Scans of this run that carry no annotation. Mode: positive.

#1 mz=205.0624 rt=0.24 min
>40%	205.062, 55.019, 187.052
<10%	111.021, 159.057, 149.036, 133.041

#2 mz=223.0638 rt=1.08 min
>40%	223.062, 209.012, 205.063, 205.097, 177.102, 207.033
10-40%	187.052, 91.058, 205.134, 73.047, 178.086, 55.019, 69.070, 66.957, 211.017, 135.080, 137.828, 57.070, 108.864

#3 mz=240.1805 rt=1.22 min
>40%	89.060, 195.123
10-40%	70.066, 77.001

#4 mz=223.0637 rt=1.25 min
>40%	223.064, 94.065, 116.071, 120.081, 205.062, 209.011, 207.032, 92.058, 180.102, 73.047, 142.086, 205.097
10-40%	91.056, 206.117, 75.044, 98.061, 122.096, 187.052, 149.097

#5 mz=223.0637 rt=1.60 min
>40%	223.062, 205.062, 220.969, 178.086, 166.073, 91.058, 205.098, 167.044
10-40%	205.132, 55.019, 135.080, 143.053, 93.055, 180.993, 121.063, 110.060, 79.055, 126.093

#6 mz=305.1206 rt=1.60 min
>40%	305.119
10-40%	72.081
<10%	247.114, 287.143, 85.881, 70.066, 171.119, 121.940, 242.735

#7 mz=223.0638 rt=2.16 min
>40%	205.063, 59.050, 89.060, 178.086, 223.064, 103.075, 123.117, 195.114, 205.099
10-40%	73.048, 135.080, 91.058, 121.065, 187.051, 55.055, 209.012, 177.091, 139.073, 95.086, 121.101, 110.060, 147.068, 72.966, 83.050

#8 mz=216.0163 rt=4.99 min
>40%	216.016
10-40%	166.020, 165.012

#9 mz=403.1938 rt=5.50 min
>40%	331.172, 403.192, 331.210
10-40%	231.084
<10%	273.168, 345.188, 218.140

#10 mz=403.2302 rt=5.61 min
>40%	331.209, 331.171
<10%	273.167

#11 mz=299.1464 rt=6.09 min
>40%	299.145
10-40%	253.158, 211.111, 281.153
<10%	197.132, 81.070, 157.100, 145.101, 133.101, 109.101, 253.122, 169.101, 225.127, 183.117, 107.086, 239.143, 119.085, 121.101, 69.070, 93.070, 105.070, 131.085, 225.090, 271.168, 211.148, 147.080, 185.132, 159.117

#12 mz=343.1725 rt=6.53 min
>40%	343.170
10-40%	218.231, 133.101, 174.115, 325.144, 297.148, 95.086, 107.086, 93.070, 297.184, 218.205, 159.117, 279.141, 237.128, 157.101, 251.143, 131.086, 185.095, 121.102
<10%	105.070, 265.121, 145.101, 161.096, 211.111, 274.168, 199.112, 269.154, 303.335

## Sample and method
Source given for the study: environmental samples
MS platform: Q Exactive HF
Preparation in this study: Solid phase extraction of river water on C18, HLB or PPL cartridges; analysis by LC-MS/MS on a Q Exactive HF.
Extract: PPL solid phase extraction
Material: river water dissolved organic matter
Study: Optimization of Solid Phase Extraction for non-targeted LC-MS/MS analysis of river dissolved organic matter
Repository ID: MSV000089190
